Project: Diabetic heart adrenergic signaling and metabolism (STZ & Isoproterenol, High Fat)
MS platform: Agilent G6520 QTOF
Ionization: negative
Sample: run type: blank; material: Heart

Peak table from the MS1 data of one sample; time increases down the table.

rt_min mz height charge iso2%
4.47 711.946 8.5e2 - -
4.47 338.314 6.7e2 - -
4.47 782.644 6.5e2 - -
4.47 399.193 5.9e2 - -
4.49 820.624 1.3e3 1 -
4.49 389.308 7.6e2 - -
4.49 121.032 5.8e2 - -
4.51 194.910 1.3e3 - -
4.51 297.049 1.2e3 - -
4.51 210.932 5.9e2 - -
4.51 316.884 5.4e2 - -
4.52 849.657 1.2e3 - -
4.52 233.047 7.9e2 - -
4.52 212.079 6.7e2 - -
4.52 501.100 6.6e2 - -
4.52 329.097 6.5e2 - -
4.52 171.135 6.0e2 - -
4.54 275.106 8.9e2 - -
4.54 638.207 8.1e2 - -
4.57 297.047 1.2e3 - -
4.57 444.134 8.0e2 - -
4.57 261.057 7.9e2 - -
4.57 380.978 6.7e2 - -
4.57 70.067 6.3e2 - -
4.57 248.045 5.8e2 - -
4.57 373.062 5.7e2 - -
4.59 726.555 8.0e2 1 -
4.59 752.560 6.6e2 - -
4.59 679.549 5.6e2 - -
4.61 332.273 7.6e2 - -
4.61 265.148 7.5e2 - -
4.61 276.933 6.2e2 - -
4.62 821.624 8.8e2 - -
4.62 193.054 7.8e2 - -
4.64 967.006 6.1e2 - -
4.65 234.041 9.8e2 - -
4.65 823.634 6.7e2 - -
4.65 280.983 5.8e2 - -
4.67 711.941 1.1e3 - -
4.67 177.043 9.4e2 - -
4.67 214.190 7.5e2 - -
4.67 752.566 6.6e2 - -
4.67 330.921 6.1e2 - -
4.69 152.939 8.0e2 - -
4.69 373.068 6.8e2 - -
4.70 613.900 5.8e2 - -
4.72 177.040 8.0e2 - -
4.74 233.001 1.1e3 - -
4.74 745.557 5.7e2 - -
4.74 996.005 5.7e2 - -
4.75 860.679 7.7e2 - -
4.75 230.989 6.4e2 - -
4.77 241.214 1.1e3 - -
4.77 860.689 7.8e2 - -
4.77 430.978 6.6e2 - -
4.79 299.203 1.2e3 - -
4.79 444.136 7.2e2 - -
4.80 808.650 5.5e2 - -
4.82 208.073 9.4e2 - -
4.82 465.133 8.7e2 - -
4.82 745.926 5.7e2 - -
4.82 345.095 5.4e2 - -
4.85 130.994 7.5e2 - -
4.85 820.620 5.8e2 - -
4.87 407.161 7.1e2 - -
4.87 311.219 5.8e2 - -
4.87 480.967 5.7e2 - -
4.90 430.973 7.2e2 - -
4.90 848.643 7.0e2 - -
4.90 180.989 5.6e2 - -
4.90 845.661 5.3e2 - -
4.92 372.071 8.1e2 - -
4.92 208.932 6.0e2 - -
4.94 422.229 9.0e2 - -
4.94 111.001 7.4e2 - -
4.94 380.977 7.0e2 - -
4.97 726.561 7.2e2 - -
4.99 726.569 6.4e2 - -
4.99 430.979 5.8e2 - -
4.99 691.974 5.4e2 - -
5.00 138.941 7.3e2 - -
5.00 195.810 7.2e2 - -
5.02 247.048 1.3e3 - -
5.02 249.035 8.6e2 - -
5.04 725.516 5.6e2 - -
5.05 157.120 6.6e2 - -
5.05 330.977 5.7e2 - -
5.07 197.808 8.5e2 - -
5.07 844.636 6.6e2 - -
5.07 193.055 6.5e2 - -
5.14 230.986 7.1e2 - -
5.14 185.152 6.5e2 - -
5.14 637.203 6.4e2 - -
5.14 312.911 5.8e2 - -
5.14 332.272 5.6e2 - -
5.14 265.146 5.5e2 - -
5.15 372.070 8.0e2 - -
5.17 232.925 1.1e3 - -
5.19 199.803 5.6e2 - -
5.20 862.655 7.0e2 - -
